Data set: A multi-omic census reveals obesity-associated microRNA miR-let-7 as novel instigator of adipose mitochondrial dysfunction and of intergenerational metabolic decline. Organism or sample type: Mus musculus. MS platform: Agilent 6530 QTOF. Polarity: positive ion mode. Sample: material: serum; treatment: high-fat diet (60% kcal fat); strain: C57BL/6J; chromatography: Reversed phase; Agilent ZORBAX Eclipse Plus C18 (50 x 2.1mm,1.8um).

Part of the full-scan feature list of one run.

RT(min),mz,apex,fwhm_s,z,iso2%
3.59,117.056,1.6e3,3,-,-
3.59,145.048,1.5e3,17,-,-
3.59,99.045,9.2e2,3,-,-
3.59,241.029,8.0e2,3,-,-
3.59,71.050,7.6e2,3,-,-
3.59,131.929,6.7e2,21,-,-
3.60,267.098,2.1e3,1,-,-
3.60,128.066,9.1e2,7,-,-
3.60,342.205,7.6e2,4,-,-
3.60,237.088,2.4e3,2,-,-
3.61,136.051,2.0e3,8,-,-
3.61,370.158,1.5e3,3,-,-
3.61,221.091,1.4e3,3,-,-
3.61,124.089,8.9e2,5,-,-
3.61,355.079,2.1e3,2,-,-
3.62,318.153,3.6e3,2,-,-
3.62,116.071,2.3e3,4,-,-
3.62,176.093,1.5e3,3,-,-
3.62,116.976,1.4e3,80,-,-
3.62,139.964,9.5e2,12,-,-
3.62,371.041,6.9e2,3,-,-
3.63,345.987,1.1e3,3,-,-
3.63,214.050,8.4e2,4,-,-
3.63,194.007,8.4e2,3,-,-
3.63,91.506,7.8e2,3,-,-
3.64,151.035,1.1e3,26,-,-
3.64,138.964,7.7e2,6,-,-
3.64,151.093,1.2e3,6,-,-
3.64,109.944,8.1e2,12,-,-
3.64,257.966,7.3e2,6,-,-
3.65,194.118,2.2e3,10,-,-
3.65,173.077,2.0e3,5,-,-
3.65,186.970,6.8e2,4,-,-
3.65,106.086,2.8e3,10,-,-
3.65,173.080,2.0e3,9,-,-
3.65,276.181,1.8e3,2,-,-
3.65,100.156,1.6e3,2,-,-
3.65,156.044,1.4e3,7,-,-
3.65,86.096,9.3e2,15,-,-
3.65,113.964,8.0e2,4,-,-
3.66,61.008,2.0e3,30,-,-
3.66,224.124,1.0e3,3,-,-
3.66,159.972,8.0e2,4,-,-
3.66,149.984,7.5e2,3,-,-
3.66,268.117,1.5e3,3,-,-
3.66,221.095,1.1e3,2,-,-
3.67,291.098,3.3e3,1,-,-
3.67,387.709,3.2e3,2,-,-
3.67,154.966,9.2e2,4,-,-
3.67,219.134,3.7e3,2,-,-
3.67,318.152,3.4e3,2,-,-
3.67,226.129,1.7e3,3,-,-
3.67,207.985,1.3e3,7,-,-
3.67,103.043,9.3e2,4,-,-
3.67,180.989,8.4e2,16,-,-
3.67,324.061,7.4e2,2,-,-
3.68,407.104,2.0e3,2,-,-
3.68,42.034,6.9e2,10,-,-
3.68,221.092,1.3e3,3,-,-
3.68,90.009,9.0e2,15,-,-
3.68,181.987,7.7e2,9,-,-
3.69,275.076,1.2e3,2,-,-
3.69,263.078,8.9e2,8,-,-
3.70,122.964,1.6e3,30,-,-
3.70,98.984,1.4e3,29,-,-
3.70,224.128,1.0e3,3,-,-
3.70,272.111,4.1e3,3,-,-
3.70,182.083,1.4e3,2,-,-
3.71,246.145,2.3e3,2,-,-
3.71,123.063,7.6e2,4,-,-
3.71,159.968,1.0e3,5,-,-
3.72,308.032,2.8e3,2,-,-
3.72,261.144,2.2e3,3,-,-
3.72,154.969,1.1e3,9,-,-
3.72,229.074,1.0e3,2,-,-
3.72,196.123,6.9e2,3,-,-
3.72,116.071,1.4e3,3,-,-
3.72,223.990,1.2e3,24,-,-
3.72,172.959,1.0e3,4,-,-
3.72,243.134,9.5e2,2,-,-
3.73,100.156,2.4e3,6,-,-
3.73,90.508,1.3e3,25,-,-
3.73,172.956,1.2e3,4,-,-
3.73,436.198,1.6e3,1,-,-
3.74,167.013,1.4e3,19,-,-
3.74,260.162,1.1e3,1,-,-
3.74,195.996,9.7e2,16,-,-
3.74,199.146,7.9e2,4,-,-
3.75,136.050,1.5e3,3,-,-
3.75,318.163,1.5e3,2,-,-
3.75,359.195,1.4e3,3,1,-
3.75,145.048,1.4e3,10,-,-
3.75,102.128,1.0e3,7,-,-
3.75,280.139,4.2e3,1,1,-
3.75,81.938,1.5e3,30,-,-
3.75,207.989,9.1e2,4,-,-
3.75,419.317,7.7e2,6,-,-
3.76,463.245,1.2e3,1,-,-
3.76,109.076,8.5e2,15,-,-
3.76,178.053,2.5e3,2,-,-
3.76,130.045,1.0e3,9,-,-
3.77,177.111,1.7e3,3,-,-
3.77,234.086,1.5e3,5,-,-
3.77,216.084,1.1e3,2,-,-
3.77,133.086,3.7e3,2,-,-
3.77,89.060,2.9e3,2,-,-
3.77,117.041,1.5e3,2,-,-
3.77,274.172,1.5e3,2,-,-
3.77,125.024,1.5e3,2,-,-
3.77,151.095,1.4e3,2,-,-
3.77,235.077,1.1e3,2,-,-
3.78,240.179,1.4e3,2,-,-
3.78,151.038,9.5e2,3,-,-
3.78,203.139,3.0e3,1,-,-
3.78,258.073,1.8e3,2,-,-
3.78,202.107,9.6e2,2,-,-
3.78,154.966,9.3e2,3,-,-
3.78,172.961,7.5e2,3,-,-
3.79,447.184,1.9e3,2,-,-
3.79,124.028,1.6e3,2,-,-
3.80,163.097,3.5e3,2,-,-
3.80,189.124,2.0e3,2,-,-
3.80,263.019,1.2e3,2,-,-
3.80,132.011,1.1e3,2,-,-
3.80,472.177,1.1e3,2,-,-
3.80,968.504,9.1e2,2,-,-
3.80,103.040,1.5e3,4,-,-
3.80,293.056,1.1e3,2,-,-
3.80,159.004,8.5e2,3,-,-
3.80,376.167,8.4e2,2,-,-
3.80,529.271,7.4e2,2,-,-
3.80,615.198,7.2e2,2,-,-
3.81,417.062,2.6e3,2,-,-
3.81,269.039,1.9e3,2,-,-
3.81,190.141,7.3e2,2,-,-
3.81,451.133,2.5e3,1,1,-
3.81,423.082,1.8e3,2,-,-
3.81,408.122,1.4e3,1,-,-
3.82,347.521,1.5e3,2,-,-
3.82,365.824,1.3e3,2,3,-
3.82,355.173,3.3e3,2,3,-
3.82,340.197,3.2e3,2,-,-
3.82,359.835,2.8e3,2,-,-
3.82,542.257,2.5e3,2,2,-
3.82,200.140,1.5e3,2,-,-
3.82,812.420,1.3e3,2,1,-
3.82,544.741,9.1e2,1,2,-
3.83,539.252,3.4e3,2,2,-
3.83,356.227,3.1e3,2,-,-
3.83,558.223,1.7e3,2,-,-
3.83,360.175,1.4e3,3,3,-
3.83,429.152,9.4e2,3,-,-
3.83,228.131,7.2e2,3,-,-
3.83,272.172,9.4e2,3,-,-
3.84,399.101,2.7e3,2,-,-
3.84,333.116,2.3e3,1,-,-
3.84,312.677,2.3e3,2,2,-
3.84,207.114,1.5e3,2,-,-
3.84,272.168,1.1e3,3,-,-
3.84,185.041,7.2e2,2,-,-
3.84,277.126,3.9e3,4,1,-
3.85,279.134,3.2e3,3,-,-
3.85,480.220,1.6e3,2,-,-
3.85,261.144,1.4e3,2,-,-
3.85,218.112,1.1e3,3,-,-
3.85,120.078,1.0e3,4,-,-
3.85,139.964,9.3e2,7,-,-
3.86,405.198,2.9e3,2,1,-
3.86,219.123,1.4e3,2,-,-
3.86,154.969,1.2e3,8,-,-
3.86,172.956,1.0e3,3,-,-
3.86,173.079,8.7e2,3,-,-
3.86,436.217,8.5e2,2,-,-
3.86,113.962,6.8e2,6,-,-
3.86,362.178,2.8e3,3,-,-
3.86,351.701,1.6e3,2,2,-
3.86,136.050,1.4e3,2,-,-
3.86,223.987,1.0e3,4,-,-
3.86,115.083,7.7e2,9,-,-
3.87,182.081,8.8e2,2,-,-
3.87,172.957,9.9e2,11,-,-
3.87,142.960,8.5e2,5,-,-
3.87,376.155,7.1e2,3,-,-
3.87,142.088,6.7e2,3,-,-
3.88,433.249,2.6e3,2,-,-
3.88,159.967,8.9e2,8,-,-
3.88,179.990,1.9e3,9,-,-
3.88,591.263,1.4e3,2,-,-
3.89,254.137,3.2e3,4,-,-
3.89,173.081,2.0e3,2,-,-
3.89,159.002,1.0e3,5,-,-
3.89,456.750,9.1e2,2,-,-
3.89,85.029,1.0e3,2,-,-
3.89,263.075,9.8e2,4,-,-
3.89,301.127,8.9e2,3,-,-
3.90,131.928,7.7e2,3,-,-
3.91,139.967,6.7e2,5,-,-
3.91,495.157,3.6e3,2,-,-
3.91,157.084,3.3e3,2,-,-
3.91,199.144,2.2e3,9,-,-
